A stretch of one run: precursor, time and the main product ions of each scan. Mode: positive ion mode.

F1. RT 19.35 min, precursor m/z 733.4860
(151.0529 65),(199.1521 69),(263.1499 56),(273.1702 45),(295.1753 69),(333.2307 100),(335.2430 51),(363.2385 47),(391.2646 44),(403.2327 46),(447.2632 74),(471.2941 88),(487.2975 46),(498.3551 57),(501.3132 61),(527.3251 47),(557.3730 44),(611.3901 52)

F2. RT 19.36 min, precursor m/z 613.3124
(51.0338 6),(105.0472 100),(105.0548 22),(105.0672 14),(105.0742 6),(107.1001 13),(167.1022 6),(173.1111 6),(175.1311 6),(186.0318 8),(187.1279 9),(223.1656 10),(225.1495 5),(235.1732 13),(247.1699 12),(247.1774 9),(265.1818 9),(268.1978 7)

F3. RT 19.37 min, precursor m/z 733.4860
(79.0271 61),(95.0970 55),(162.1184 73),(181.1000 63),(202.1141 53),(207.1198 82),(261.1684 64),(287.1849 54),(377.0775 62),(435.2636 65),(447.2680 100),(459.2693 73),(463.2930 72),(487.2983 53),(527.3224 96),(573.3724 59),(575.3782 63),(587.3481 69)

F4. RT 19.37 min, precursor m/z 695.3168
(69.0810 23),(77.0511 8),(105.0472 100),(105.0578 16),(105.0673 13),(127.0692 8),(135.1304 10),(141.0858 11),(169.1172 18),(173.1145 31),(187.1318 17),(197.1519 8),(219.1324 8),(235.1661 15),(247.1700 43),(248.1738 15),(265.1853 37),(695.3181 18)

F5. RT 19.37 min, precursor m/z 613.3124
(69.0807 16),(77.0514 28),(105.0476 100),(131.1015 13),(155.1020 14),(175.1272 14),(183.0977 19),(183.1328 18),(185.1497 15),(195.1349 21),(197.1141 16),(197.1530 27),(222.1376 16),(233.1550 12),(235.1320 27),(235.1580 22),(265.1773 26),(277.1841 23)

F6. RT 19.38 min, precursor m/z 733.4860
(93.0446 74),(111.0950 65),(129.0679 76),(240.1151 40),(303.1783 47),(317.2363 41),(335.2488 40),(415.2390 46),(445.2869 49),(447.2620 100),(459.2602 48),(461.2738 46),(501.3094 64),(555.3649 51),(563.3865 56),(575.3867 44),(645.4247 43),(681.4679 55)

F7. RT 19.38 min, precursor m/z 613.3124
(57.0446 9),(69.0442 11),(77.0514 12),(105.0472 100),(105.0575 24),(105.0675 10),(105.0819 7),(157.1191 9),(161.0786 9),(173.1128 35),(181.1194 7),(193.1200 15),(195.1346 6),(207.1382 10),(209.1530 8),(225.1850 7),(247.1310 7),(247.1706 13)

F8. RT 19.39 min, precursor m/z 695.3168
(57.0442 23),(57.0491 13),(67.0651 24),(83.0620 12),(105.0480 100),(161.0763 20),(218.1332 12),(221.1536 16),(235.1686 12),(237.1800 14),(247.1682 26),(253.1774 37),(254.1826 23),(267.1984 22),(277.1829 15),(369.2088 23),(439.2138 21),(695.3123 12)

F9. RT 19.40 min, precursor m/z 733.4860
(95.0940 83),(139.0473 75),(153.0608 75),(162.1118 68),(207.1115 89),(209.1271 59),(241.0827 81),(263.1329 71),(281.1887 74),(334.1852 62),(389.2038 66),(463.2741 100),(487.2764 99),(497.3111 65),(501.2953 79),(517.3590 55),(573.3513 69),(575.3681 72)

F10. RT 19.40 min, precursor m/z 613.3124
(93.0791 10),(105.0426 100),(105.0634 10),(145.1100 13),(157.0756 11),(173.1058 22),(185.1062 18),(192.1041 15),(193.1115 16),(206.1156 14),(208.1340 11),(211.1595 11),(223.1579 17),(235.1597 10),(239.1518 22),(239.1622 10),(247.1588 30),(265.1678 25)

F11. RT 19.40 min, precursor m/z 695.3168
(69.0421 20),(79.0643 27),(105.0419 100),(105.0515 26),(127.0868 29),(173.1073 38),(187.0859 39),(187.1218 29),(187.1332 17),(193.1115 34),(211.1585 17),(223.1604 28),(237.1773 37),(239.1520 34),(247.1595 25),(265.1716 51),(439.1973 36),(439.2106 23)

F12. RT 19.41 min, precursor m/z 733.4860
(121.0398 52),(211.0784 48),(247.1512 53),(263.1494 57),(279.1426 46),(303.1795 78),(333.1934 73),(387.2380 50),(391.1953 46),(391.2364 57),(395.2747 75),(417.2501 51),(447.2618 100),(461.2815 48),(501.3095 60),(503.3294 45),(571.3917 67),(611.3839 70)

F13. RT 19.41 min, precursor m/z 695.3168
(57.0436 38),(105.0475 100),(137.0741 18),(143.1015 15),(157.1175 26),(157.1282 12),(183.0999 13),(193.1201 9),(221.1498 12),(225.1489 10),(235.1674 12),(239.1623 21),(249.1858 41),(387.9496 8),(513.2486 9),(561.2543 8),(635.0513 9),(695.3140 16)

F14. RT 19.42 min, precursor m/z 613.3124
(51.0319 13),(69.0468 15),(105.0476 100),(143.0999 16),(145.0800 23),(173.1136 19),(182.1290 13),(187.1554 9),(194.1283 13),(201.1085 18),(220.1092 14),(223.1292 14),(231.1389 11),(232.1434 13),(235.1703 28),(247.1712 19),(248.1430 15),(249.1847 18)

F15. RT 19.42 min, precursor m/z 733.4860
(55.0615 45),(57.0421 91),(69.0794 46),(79.0240 47),(138.0364 80),(149.0682 46),(183.1101 44),(331.1963 47),(331.2373 43),(333.2128 59),(351.1818 51),(391.2648 62),(437.2614 57),(463.2787 54),(503.3085 51),(527.3087 100),(559.3295 47),(611.3600 94)

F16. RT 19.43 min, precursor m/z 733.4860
(55.0630 72),(109.0355 55),(109.0447 33),(139.0473 100),(153.0636 35),(165.0633 33),(207.1078 64),(247.1413 69),(303.1717 59),(335.1567 40),(377.2043 50),(443.2855 35),(447.2428 48),(461.2639 34),(485.2899 43),(501.2939 53),(581.3573 36),(699.4451 37)

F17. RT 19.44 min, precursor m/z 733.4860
(79.0281 22),(83.0618 32),(151.0562 39),(181.1019 47),(194.1447 31),(198.0711 30),(207.1154 59),(238.0994 28),(251.1467 23),(335.1660 36),(335.2442 100),(335.2607 30),(349.1869 22),(447.2595 23),(487.2990 42),(504.2973 28),(539.3234 26),(581.3394 27)

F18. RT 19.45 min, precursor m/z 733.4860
(97.0805 45),(111.0953 48),(113.0735 65),(247.1512 68),(261.1685 52),(331.2102 89),(335.2415 63),(421.2430 66),(447.2646 50),(463.2956 56),(485.3186 69),(487.2935 47),(501.3037 97),(501.3214 50),(527.3256 100),(527.3434 65),(612.3983 46),(699.4780 64)

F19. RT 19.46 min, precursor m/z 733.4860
(107.0989 55),(211.0782 100),(221.1348 69),(247.1506 44),(257.1357 72),(303.1805 85),(331.2146 50),(333.2262 48),(335.2455 70),(336.2116 50),(447.2596 77),(479.2828 64),(491.2971 82),(515.3713 45),(571.3875 63),(597.4062 90),(611.3701 47),(627.3790 64)

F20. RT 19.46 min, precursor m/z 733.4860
(117.0452 37),(229.1631 46),(263.1469 96),(321.1934 54),(335.2460 82),(375.2031 47),(387.2365 42),(389.2607 41),(391.2795 44),(447.2622 51),(458.3257 76),(468.3964 37),(487.2950 100),(527.3277 57),(543.3241 41),(573.3631 42),(582.3448 48),(645.3817 54)

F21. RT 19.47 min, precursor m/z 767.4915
(79.0289 41),(79.0668 74),(152.0614 42),(207.1187 54),(223.1532 46),(251.1461 71),(251.1590 36),(295.1742 35),(365.1871 53),(405.2494 79),(433.2461 45),(435.2595 45),(447.2690 100),(449.2782 45),(461.2818 58),(465.2754 37),(489.2784 56),(577.4079 38)

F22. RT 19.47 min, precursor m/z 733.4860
(57.0439 88),(79.0269 100),(83.0624 68),(107.0665 60),(140.0848 70),(267.1424 45),(361.2575 44),(391.2694 46),(445.2857 67),(461.3201 46),(463.2957 57),(485.3167 73),(487.2987 59),(501.3097 81),(502.3400 46),(513.3130 51),(515.3311 98),(527.3273 58)

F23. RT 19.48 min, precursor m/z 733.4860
(133.0774 48),(139.0515 52),(319.1751 43),(376.2455 33),(380.2768 33),(391.2717 44),(425.2452 38),(445.2830 42),(446.2828 48),(462.2853 41),(487.2975 100),(487.3128 31),(489.3154 33),(501.3082 42),(527.3312 52),(611.3882 72),(613.4014 49),(615.4266 58)

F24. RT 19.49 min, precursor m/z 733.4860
(79.0283 100),(107.0624 46),(149.1108 46),(202.1513 66),(211.0771 48),(247.1522 50),(263.1504 44),(303.1775 59),(335.2420 56),(335.2574 77),(359.2193 47),(407.2639 61),(485.3138 58),(487.2959 52),(527.3345 61),(531.3917 42),(555.4028 47),(563.3831 61)

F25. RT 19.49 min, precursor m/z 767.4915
(93.0831 28),(107.0623 30),(109.1162 26),(187.1516 60),(213.1457 50),(221.1319 28),(253.1238 25),(295.1725 27),(365.2247 29),(407.2643 18),(419.3104 22),(435.2598 100),(447.2654 35),(461.2745 38),(464.2932 24),(475.2926 59),(559.3242 22),(595.3752 26)

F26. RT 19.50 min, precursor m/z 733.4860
(106.0474 48),(122.0790 50),(135.0512 38),(247.1389 62),(247.1513 41),(331.2010 60),(335.2326 91),(391.1829 32),(391.2164 29),(391.2579 41),(447.2793 37),(469.2677 61),(485.2947 29),(487.2798 29),(487.3033 36),(501.2895 35),(527.3119 100),(575.3620 28)

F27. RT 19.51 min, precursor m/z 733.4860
(79.0259 22),(125.1029 29),(221.1237 36),(323.1573 25),(335.2283 24),(349.1706 27),(391.2666 22),(447.2409 22),(475.2783 30),(485.3021 39),(499.3079 29),(515.2902 22),(527.3076 100),(528.3184 23),(533.3568 27),(611.3610 42),(629.4034 23),(699.4406 22)

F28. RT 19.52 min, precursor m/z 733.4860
(79.0252 51),(93.0776 60),(154.0595 42),(155.0430 75),(161.1419 63),(181.1343 49),(195.1111 42),(249.1192 71),(263.1343 68),(291.1715 40),(293.1453 50),(303.1690 67),(315.2045 44),(331.1944 56),(335.2281 42),(485.2988 52),(527.3054 100),(527.3427 42)

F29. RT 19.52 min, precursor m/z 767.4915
(79.0242 100),(79.0307 57),(123.0519 74),(195.1080 30),(223.1400 41),(263.1330 36),(267.1311 68),(267.1501 26),(351.2272 28),(434.2764 32),(435.2396 50),(435.2601 31),(447.2444 36),(449.2624 28),(461.2599 32),(507.2697 52),(579.3265 29),(595.3606 42)

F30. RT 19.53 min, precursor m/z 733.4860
(79.0624 26),(195.1122 30),(209.1264 38),(251.1365 26),(281.1456 38),(319.2259 30),(320.1692 30),(335.1920 29),(373.2495 31),(433.2629 28),(446.2700 45),(463.2769 45),(487.2760 100),(487.3152 39),(501.2839 26),(527.3073 31),(573.3806 34),(573.3951 29)

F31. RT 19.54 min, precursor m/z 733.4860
(133.1093 35),(181.0935 41),(221.1234 49),(321.1498 40),(331.2007 35),(335.2289 84),(345.1761 35),(391.2208 63),(417.2697 61),(421.2597 33),(464.2758 40),(487.2736 61),(515.3116 51),(527.3093 100),(575.3645 35),(597.3879 43),(615.3875 38),(629.4120 34)

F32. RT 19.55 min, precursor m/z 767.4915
(79.0247 37),(138.0401 23),(227.0594 21),(267.1269 42),(279.1282 24),(293.1445 21),(305.1493 39),(337.1636 20),(377.1643 31),(423.2421 24),(433.2291 34),(435.2177 29),(435.2454 100),(447.2417 94),(449.2668 29),(545.2745 36),(561.3468 46),(595.3488 20)

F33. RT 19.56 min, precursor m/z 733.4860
(57.0423 50),(95.0958 54),(106.0465 72),(223.1375 41),(317.2156 56),(319.2289 59),(323.1553 37),(387.2207 49),(445.2664 39),(457.3052 40),(461.2955 34),(475.2759 35),(487.2781 46),(501.2904 34),(527.3024 100),(569.3488 61),(615.3885 66),(699.4503 44)

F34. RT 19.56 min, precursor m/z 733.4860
(79.0660 82),(91.0674 56),(153.0712 49),(160.1027 43),(198.0691 49),(209.1353 92),(237.1282 54),(263.1434 61),(349.1867 58),(379.1983 45),(389.2532 82),(407.2368 44),(407.2698 82),(575.3902 68),(597.4102 43),(611.3859 100),(615.4171 42),(641.4034 44)

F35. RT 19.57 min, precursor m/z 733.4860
(105.0452 50),(147.0970 36),(147.1328 49),(211.0761 44),(263.1465 51),(278.0985 36),(323.1707 34),(351.2410 46),(373.2562 34),(387.2374 43),(401.3690 38),(406.3023 34),(421.2824 50),(458.3310 36),(463.2962 38),(487.2932 100),(489.3507 38),(503.2964 33)

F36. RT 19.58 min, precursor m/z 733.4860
(81.0824 68),(111.0948 66),(153.0714 47),(217.1635 64),(247.1520 49),(263.1480 64),(277.1623 48),(331.2126 76),(345.1914 46),(375.2405 41),(387.2375 43),(391.2674 58),(403.2734 43),(487.2923 43),(499.3277 47),(527.3172 66),(527.3340 64),(611.3895 100)

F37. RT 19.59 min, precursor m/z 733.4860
(67.0654 43),(120.0660 41),(138.0448 69),(229.1404 71),(235.1532 45),(263.1504 48),(446.2852 69),(447.2628 59),(463.2916 58),(485.3176 68),(487.2922 62),(501.3109 69),(527.3237 100),(541.3409 72),(575.3848 75),(597.4070 61),(611.3831 69),(615.4247 41)

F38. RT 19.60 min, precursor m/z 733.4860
(149.1445 47),(153.0697 38),(193.1057 36),(199.1543 33),(240.1157 47),(253.1244 38),(263.1461 100),(335.1717 42),(347.2080 68),(349.1865 37),(475.2955 41),(475.3058 34),(525.3506 45),(568.3713 33),(575.3859 38),(595.3880 61),(682.4740 39),(699.4862 47)

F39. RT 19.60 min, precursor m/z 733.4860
(121.1131 61),(155.0415 35),(207.1072 76),(211.0717 87),(247.1443 100),(316.1321 61),(329.1838 41),(335.2323 82),(349.1727 47),(362.1805 35),(391.2585 44),(431.2488 72),(447.2755 59),(458.3140 35),(487.2805 47),(501.3668 41),(530.2909 51),(587.3616 61)

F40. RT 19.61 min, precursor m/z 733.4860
(79.0282 41),(79.0653 63),(207.1175 91),(277.1631 40),(311.1716 80),(340.3096 40),(419.2652 78),(446.2965 46),(447.2629 77),(447.2794 43),(449.2827 54),(461.3197 45),(487.2930 81),(501.3112 49),(527.3296 63),(555.4017 100),(559.3149 42),(681.4601 56)

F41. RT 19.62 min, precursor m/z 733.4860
(91.0648 93),(182.0650 35),(211.0659 85),(263.1379 39),(264.1388 48),(267.1304 64),(275.1725 40),(322.1864 46),(334.1868 60),(363.2189 39),(373.2442 42),(447.2428 46),(458.2778 45),(473.2375 34),(487.2765 100),(585.3153 42),(599.3345 37),(615.3848 45)

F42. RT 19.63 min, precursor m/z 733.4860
(71.0968 49),(81.0431 53),(81.0822 52),(137.1495 91),(153.0699 39),(155.0495 46),(253.1292 48),(320.1832 74),(335.1679 61),(387.2415 58),(423.2625 48),(447.2629 51),(477.2797 69),(487.2974 69),(551.3462 36),(553.3834 39),(571.3541 41),(599.3518 100)

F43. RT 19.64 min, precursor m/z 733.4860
(119.0613 65),(198.0701 80),(205.1371 54),(207.0859 53),(209.1357 58),(239.1480 65),(295.1745 56),(307.1755 84),(319.2487 78),(387.2385 58),(393.2491 87),(446.2890 53),(447.2645 76),(447.2986 100),(463.2998 95),(485.3189 56),(487.2942 83),(501.3169 84)

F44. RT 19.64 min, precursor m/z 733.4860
(93.0441 80),(207.1170 81),(212.0909 49),(251.1458 62),(263.1463 80),(275.1821 87),(351.2014 78),(403.2726 70),(443.3109 75),(445.2894 77),(449.2761 46),(461.2761 89),(487.2991 83),(501.3086 45),(513.3195 44),(557.3803 61),(597.4033 100),(629.4226 55)

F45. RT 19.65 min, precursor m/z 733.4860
(198.0609 44),(209.1258 46),(209.1411 22),(211.0699 17),(267.1319 33),(267.1432 18),(294.1514 38),(315.2033 16),(331.2057 17),(333.1783 26),(435.2445 20),(447.2478 31),(447.2572 29),(487.2794 100),(487.3048 17),(487.3220 16),(541.3257 19),(611.3698 23)

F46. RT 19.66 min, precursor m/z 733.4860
(65.0469 85),(121.1120 38),(125.0316 43),(249.1236 47),(263.1378 34),(313.1563 60),(323.1620 72),(335.2313 59),(349.2053 33),(447.2460 51),(461.2609 32),(462.2661 33),(472.2866 31),(487.2753 100),(527.3066 36),(553.3512 61),(557.3527 40),(611.3580 51)

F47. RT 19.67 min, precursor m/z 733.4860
(149.1470 33),(223.1505 30),(235.1509 56),(331.2138 33),(374.9998 43),(377.2167 42),(391.2719 100),(419.2722 24),(447.2718 47),(461.2789 33),(487.2965 27),(497.3185 30),(501.3048 26),(527.3306 29),(561.3683 28),(589.3741 25),(603.4209 27),(611.3967 28)

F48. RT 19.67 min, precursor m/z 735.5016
(81.0821 76),(121.0452 56),(199.1744 53),(207.1195 78),(251.1454 65),(263.1094 54),(279.1825 81),(281.1570 59),(283.1705 52),(308.1756 58),(378.2237 54),(389.2144 100),(445.2854 54),(447.2974 56),(476.3124 51),(501.3128 60),(587.3564 88),(647.4435 57)

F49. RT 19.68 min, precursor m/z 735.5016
(138.0429 56),(195.1184 69),(211.1151 52),(233.1688 55),(279.1396 56),(295.1715 71),(307.1728 50),(319.2514 92),(332.2098 51),(392.2808 57),(423.2667 53),(445.2792 72),(447.2607 59),(459.2614 49),(460.2114 100),(475.2976 96),(560.3191 50),(613.4434 48)

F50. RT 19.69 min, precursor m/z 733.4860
(107.0621 38),(119.1005 64),(161.1498 74),(161.1583 33),(263.1469 45),(267.1415 51),(321.1852 43),(335.2067 34),(351.1995 31),(355.2443 57),(423.2701 100),(445.2849 48),(485.3197 34),(501.3073 45),(512.5394 32),(517.3688 32),(561.3699 34),(597.4067 45)

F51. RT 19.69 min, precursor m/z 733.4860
(95.0197 68),(108.0645 79),(181.0569 84),(207.1103 76),(211.0706 57),(216.0727 86),(335.1535 62),(351.1861 100),(364.2316 65),(378.2434 75),(391.2555 91),(401.2032 62),(403.2590 63),(421.1926 72),(435.2492 58),(487.2724 94),(544.4139 81),(615.3884 56)

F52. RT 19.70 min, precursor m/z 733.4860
(130.0718 65),(138.0451 100),(153.0698 51),(211.0776 69),(229.1419 42),(253.1264 86),(277.1280 56),(335.2459 48),(365.2238 67),(406.2689 49),(445.3188 41),(463.2964 41),(465.3120 38),(475.2920 50),(477.2736 37),(515.3613 36),(516.3297 36),(545.3439 42)

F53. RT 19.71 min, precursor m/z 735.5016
(67.0265 38),(117.0453 67),(119.1009 60),(138.0442 61),(139.0535 82),(153.0670 37),(198.0702 54),(207.1151 42),(223.1508 83),(335.1678 38),(391.2331 100),(419.2939 34),(447.2641 88),(461.2803 52),(475.3012 37),(501.3123 44),(517.3069 36),(577.4020 42)

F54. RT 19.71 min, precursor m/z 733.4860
(68.0689 57),(153.0093 82),(165.1084 56),(221.0605 60),(263.1529 86),(317.2313 54),(347.2052 92),(349.1839 58),(391.2311 58),(447.2681 56),(491.2850 53),(527.3285 87),(531.3222 75),(555.3991 100),(603.4195 88),(603.4344 60),(615.4191 61),(688.9675 64)

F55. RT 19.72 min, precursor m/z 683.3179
(71.0956 18),(105.0836 17),(135.0963 23),(137.1120 16),(195.1357 16),(209.1548 18),(213.1842 27),(279.2001 20),(297.2105 24),(379.2103 17),(441.2325 27),(441.2475 15),(501.2509 100),(501.2703 21),(561.2498 25),(561.2738 41),(561.2881 30),(683.3190 41)

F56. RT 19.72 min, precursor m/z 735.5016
(79.0275 63),(111.1304 61),(162.1168 68),(167.1195 48),(253.1229 72),(283.1389 47),(294.1625 59),(295.1740 84),(295.1866 48),(311.1680 73),(335.1733 57),(335.2421 100),(387.2399 46),(405.2894 77),(435.2651 51),(447.2632 54),(463.2947 57),(489.3112 64)

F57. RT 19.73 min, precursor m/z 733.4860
(151.0904 65),(223.0777 31),(285.1621 31),(335.1764 31),(336.1665 33),(339.2040 65),(377.2188 100),(423.2669 38),(433.2811 49),(435.2615 67),(443.2630 36),(515.3256 60),(527.3306 39),(529.3441 34),(587.4094 35),(597.4132 34),(603.4187 61),(617.4066 36)

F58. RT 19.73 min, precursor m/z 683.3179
(57.0450 38),(69.0442 41),(83.0224 65),(95.0999 100),(105.0465 86),(121.0816 73),(143.1035 41),(177.1433 69),(177.1543 30),(225.1848 73),(243.1967 35),(253.1436 64),(255.1611 81),(319.1887 40),(332.7717 30),(441.2286 83),(501.2519 83),(561.2711 90)

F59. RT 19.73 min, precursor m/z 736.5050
(79.0272 56),(85.0770 44),(139.0473 47),(224.1553 28),(229.1375 47),(295.1901 40),(323.1656 53),(335.2046 43),(346.2692 49),(363.2048 43),(448.2731 40),(460.2614 35),(461.3169 63),(472.5515 100),(490.3120 28),(502.3179 75),(608.4055 34),(648.4066 30)

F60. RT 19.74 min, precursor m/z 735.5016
(81.0401 52),(279.1637 55),(305.1106 59),(317.1774 77),(335.1548 68),(335.2311 100),(403.2202 62),(407.2460 48),(419.2856 48),(435.2844 72),(447.2414 85),(463.2732 72),(487.2687 48),(489.2791 47),(501.2809 74),(559.3666 75),(613.4141 62),(689.4320 64)

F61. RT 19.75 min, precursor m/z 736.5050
(79.0246 95),(81.0778 87),(83.0185 97),(99.0142 100),(99.0205 61),(125.1418 61),(205.1283 59),(209.1277 85),(219.1429 58),(278.1491 58),(295.1796 49),(336.1575 54),(352.2233 73),(364.2472 50),(460.2817 87),(464.2754 51),(487.2733 78),(614.3753 62)

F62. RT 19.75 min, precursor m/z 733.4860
(93.0397 71),(207.1098 100),(253.1477 54),(293.1459 47),(336.1578 56),(377.2042 63),(393.2372 60),(405.2709 45),(429.2711 74),(431.2513 51),(447.2730 59),(459.2417 69),(501.2870 69),(527.2961 54),(571.3301 96),(595.3982 59),(597.3811 53),(599.4072 49)

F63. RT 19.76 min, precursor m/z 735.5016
(135.0888 52),(135.1273 56),(207.1087 86),(223.1402 100),(263.1318 67),(263.1435 40),(281.1494 43),(295.1601 50),(335.1586 38),(335.2272 43),(337.2047 40),(405.2376 41),(419.2856 39),(447.2456 32),(475.2747 52),(573.3877 31),(577.3760 55),(683.4529 40)

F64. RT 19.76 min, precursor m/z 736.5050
(79.0235 37),(109.1120 43),(139.0435 54),(154.0641 34),(207.1096 45),(211.0696 42),(223.1411 38),(267.1300 100),(282.1550 39),(305.1507 37),(322.1476 44),(448.2491 45),(475.2765 93),(476.2836 29),(533.3849 30),(534.3016 39),(558.3530 34),(660.1206 68)

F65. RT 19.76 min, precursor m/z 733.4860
(55.0253 54),(79.0624 58),(199.1413 33),(224.0749 47),(319.1609 41),(320.1722 31),(333.1792 86),(433.2296 38),(445.2307 71),(445.2630 38),(475.2619 38),(475.3156 44),(491.2316 100),(491.2474 67),(501.2869 34),(515.3398 31),(529.3091 33),(571.3320 32)

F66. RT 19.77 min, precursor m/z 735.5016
(79.0238 44),(79.0625 55),(114.1069 39),(139.0453 48),(143.0800 42),(207.1059 100),(263.1339 43),(319.1611 59),(336.2301 51),(389.2348 46),(391.2557 39),(447.2023 44),(447.2449 89),(459.2430 51),(501.2900 85),(533.3555 42),(571.3230 40),(577.3806 47)

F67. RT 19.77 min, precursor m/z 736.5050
(79.0220 48),(138.0364 40),(154.0652 38),(207.1085 50),(263.1337 38),(293.1437 50),(302.1526 100),(302.1727 38),(306.1149 67),(312.1593 38),(337.2094 67),(351.1854 65),(365.1642 44),(404.2183 41),(445.3000 36),(448.2483 43),(559.3564 53),(592.3955 43)

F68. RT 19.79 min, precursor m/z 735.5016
(79.0684 33),(125.1134 47),(138.0444 100),(139.0517 43),(162.1176 39),(181.1183 32),(205.1013 41),(207.1186 63),(221.1351 42),(263.1508 91),(267.1467 37),(319.2451 58),(375.2042 41),(477.2302 36),(501.3114 35),(563.3920 48),(577.4008 77),(647.4447 32)

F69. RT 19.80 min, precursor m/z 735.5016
(94.0484 63),(153.0610 75),(155.0405 55),(207.1110 67),(211.0658 65),(263.1366 78),(267.1301 60),(295.1638 69),(311.1569 57),(319.2347 65),(322.1501 62),(325.1741 68),(331.1956 72),(349.1726 65),(406.2415 79),(447.2465 100),(559.3685 56),(577.3760 78)

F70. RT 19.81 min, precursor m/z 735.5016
(139.0539 100),(162.1171 70),(163.1277 42),(207.1198 45),(223.1528 100),(262.1364 38),(263.1482 42),(317.1945 43),(319.1801 45),(335.1700 97),(406.2588 44),(409.2796 37),(447.2656 59),(501.3097 62),(541.3002 57),(543.3933 47),(577.3996 73),(577.4210 70)

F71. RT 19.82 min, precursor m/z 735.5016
(139.0547 60),(198.0678 39),(223.1527 56),(263.1435 42),(293.1582 40),(295.1707 48),(333.1950 43),(335.1703 100),(405.2495 52),(435.2580 40),(447.2657 40),(463.2946 73),(487.2903 41),(501.3124 79),(559.3889 42),(571.3519 44),(577.4034 52),(613.4047 47)

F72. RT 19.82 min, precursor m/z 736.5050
(81.0457 96),(81.0535 47),(155.0455 100),(194.1076 94),(208.1201 65),(263.1467 67),(322.1635 70),(335.1744 69),(336.2486 56),(363.2382 47),(366.2195 52),(373.2548 64),(445.2829 73),(454.2756 71),(501.3128 91),(503.3203 71),(560.3939 70),(578.4085 52)

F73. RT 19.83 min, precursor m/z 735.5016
(117.0404 48),(138.0388 60),(207.1096 57),(211.0681 64),(263.1326 82),(279.1292 56),(281.1464 63),(333.2124 62),(335.1559 78),(349.1694 95),(423.2432 54),(447.2395 49),(487.2719 56),(501.2876 100),(559.3629 59),(571.3286 48),(577.3798 86),(689.4260 68)

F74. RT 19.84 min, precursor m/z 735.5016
(95.0994 47),(139.0511 61),(205.1021 51),(207.1175 69),(211.0763 61),(263.1463 100),(319.1742 51),(319.2459 53),(323.1704 54),(335.1714 46),(423.2628 65),(435.2682 73),(487.2972 59),(501.3095 63),(559.3188 74),(559.3903 67),(560.3976 45),(577.3989 56)

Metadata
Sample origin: Euphorbia pithyusa ssp. cupanii
Acquired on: 6520 Quadrupole Time-of-Flight LC/MS
Preparation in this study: Extract of aerial parts and chromatographic fractions analysed by untargeted LC-MS/MS on an Agilent 6520 Q-TOF.
Material: aerial parts
Data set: Euphorbia pithyusa ssp. cupanii (plant) extract and fractions
MassIVE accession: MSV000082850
